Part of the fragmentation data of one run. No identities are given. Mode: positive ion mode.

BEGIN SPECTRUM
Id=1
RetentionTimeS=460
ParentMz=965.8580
        Mass  Abundance %
     68.9541          100
    149.0960           71
    257.0616           27
    339.2803           33
    341.9413           29
    521.3428           44
    529.5380           37
    560.4012           41
    617.5116           86
    618.5016           53
    653.4492           56
    669.4531           49
    670.4639           30
    681.0571           79
    685.4321           59
    687.4873           34
    731.8646           27
    741.5856           29
    772.0197           27
    782.5583           39
    809.4421           34
    963.7725           39
END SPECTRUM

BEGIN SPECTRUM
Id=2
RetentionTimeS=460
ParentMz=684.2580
        Mass  Abundance %
     89.0594            8
    157.0850           15
    207.1587            8
    221.0817           24
    267.0035           11
    282.0586           17
    295.0965           14
    341.0148          100
    342.0090           24
    342.0359           11
    343.0024           12
    343.1241           10
    355.0666           61
    355.0774           29
    357.0674           12
    390.3478           19
    400.9816           14
    429.0905           72
    430.0862           12
    431.0800           21
    431.0967           14
    544.6168            9
END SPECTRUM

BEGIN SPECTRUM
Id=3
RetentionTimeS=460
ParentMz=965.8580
        Mass  Abundance %
    159.1170           32
    173.0811           28
    191.1060           28
    263.2308           31
    265.2424           65
    353.2315           97
    354.2950           34
    501.3552           37
    507.3640           34
    540.4396           48
    599.5010           54
    615.4959           49
    616.4792           34
    617.5147          100
    635.5208           40
    653.4899           42
    667.4858           40
    673.4714           31
    700.4608           31
    837.5794           40
    929.5909           32
    964.2917           32
END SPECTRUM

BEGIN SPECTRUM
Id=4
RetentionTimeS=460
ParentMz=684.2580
        Mass  Abundance %
     73.0523           20
    147.0676            8
    199.0240           10
    207.0342           26
    221.0823           16
    222.0775           16
    248.2350           13
    282.0399           11
    324.9854           10
    341.0184          100
    342.0216           24
    343.0113           32
    355.0659           57
    356.0659            8
    358.0600            9
    385.1951            9
    429.0898           39
    430.0781           13
    430.1017           14
    558.4757           10
    564.0941           10
    574.4786            8
END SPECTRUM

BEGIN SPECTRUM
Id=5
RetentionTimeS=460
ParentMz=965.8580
        Mass  Abundance %
    215.0062           32
    276.2016           23
    277.2160           23
    286.2310           18
    310.1827           37
    352.2558           37
    374.2073           33
    469.3278           21
    545.3835           38
    557.3876           34
    597.4824           23
    616.5299           19
    637.4962           21
    657.4385           21
    675.4266           21
    685.4542           25
    793.2854           41
    849.5702           20
    860.3525           23
    895.7465           25
    908.7000          100
    948.7114           27
END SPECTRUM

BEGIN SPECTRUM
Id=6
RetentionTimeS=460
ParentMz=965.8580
        Mass  Abundance %
     93.0721           31
    159.1173           23
    303.1605           17
    337.2758           15
    351.2160           22
    403.1942           21
    445.3708           27
    543.3669           18
    606.5407           22
    618.5359           33
    629.4334           18
    637.4795           43
    667.3870           36
    668.5026           17
    669.4855           28
    671.4749           24
    683.4518           18
    805.5097           20
    806.2985           17
    877.6227           40
    913.4078           22
    917.7310          100
END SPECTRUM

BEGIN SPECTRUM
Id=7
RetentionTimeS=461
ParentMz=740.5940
        Mass  Abundance %
     81.0700            2
    306.2782            2
    319.2641            1
    337.2743            1
    599.5030          100
    600.5045           39
    601.5092           13
END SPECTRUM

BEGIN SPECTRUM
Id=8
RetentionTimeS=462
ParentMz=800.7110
        Mass  Abundance %
     64.9696            3
    109.0996            5
    166.1747            4
    184.0741           60
    185.0762            5
    212.8324            4
    247.2403            4
    265.2414            5
    325.2932            4
    339.2870          100
    340.2918           17
    505.3545            7
    539.7634           12
    587.9324            8
    603.5306           28
    604.3204            5
    604.5411           13
    606.5486            6
    621.5508            8
    678.2073            3
    745.4709            5
    784.5551            4
END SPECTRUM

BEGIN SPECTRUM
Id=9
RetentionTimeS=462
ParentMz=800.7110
        Mass  Abundance %
     86.0960            7
     93.0685            7
     95.0872            5
    111.0782            5
    121.0994            5
    135.1189            5
    149.1409            7
    184.0708           71
    246.2341            5
    339.2900          100
    340.2906           14
    391.2893            5
    400.9851           10
    508.3906            5
    600.4953            6
    603.5355           41
    604.5216           10
    604.5539           10
    605.5257            5
    621.4845           10
    685.4944            5
    782.5558            9
END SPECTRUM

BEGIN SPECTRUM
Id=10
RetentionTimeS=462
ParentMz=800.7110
        Mass  Abundance %
    107.0816            4
    111.1198            5
    184.0752           37
    186.0818           37
    191.1759            5
    262.2548            6
    335.1509            5
    339.2920          100
    340.2924           28
    340.3204            5
    491.3596            5
    520.3773            4
    544.3549            4
    602.4528            5
    603.5358           48
    604.5430           18
    605.5668           11
    621.4878           10
    667.5375            3
    669.4236            4
    745.4796            8
    798.7666            5
END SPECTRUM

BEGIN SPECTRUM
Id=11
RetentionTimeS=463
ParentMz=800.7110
        Mass  Abundance %
     86.0966           25
    109.1016            3
    132.9019            4
    184.0627            6
    184.0753           47
    339.2899          100
    339.4000            6
    340.2930           26
    341.2988            9
    433.3500            3
    505.3763            3
    577.5250            3
    592.4871            4
    601.5201            6
    603.5107            9
    603.5429           39
    604.5214           14
    604.5473           18
    605.5409            4
    607.2523            4
    783.5658            4
    785.5901            3
END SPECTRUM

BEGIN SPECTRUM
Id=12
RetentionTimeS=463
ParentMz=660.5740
        Mass  Abundance %
    321.2397          100
    322.2384           15
    377.2660           58
    378.2660           24
END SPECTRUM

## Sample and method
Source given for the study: Lecanicillium psalliotae
Mass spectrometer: Xevo TQ MS
Study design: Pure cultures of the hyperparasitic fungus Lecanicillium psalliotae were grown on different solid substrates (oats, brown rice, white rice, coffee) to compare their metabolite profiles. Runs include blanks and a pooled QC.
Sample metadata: strain: H35
Study: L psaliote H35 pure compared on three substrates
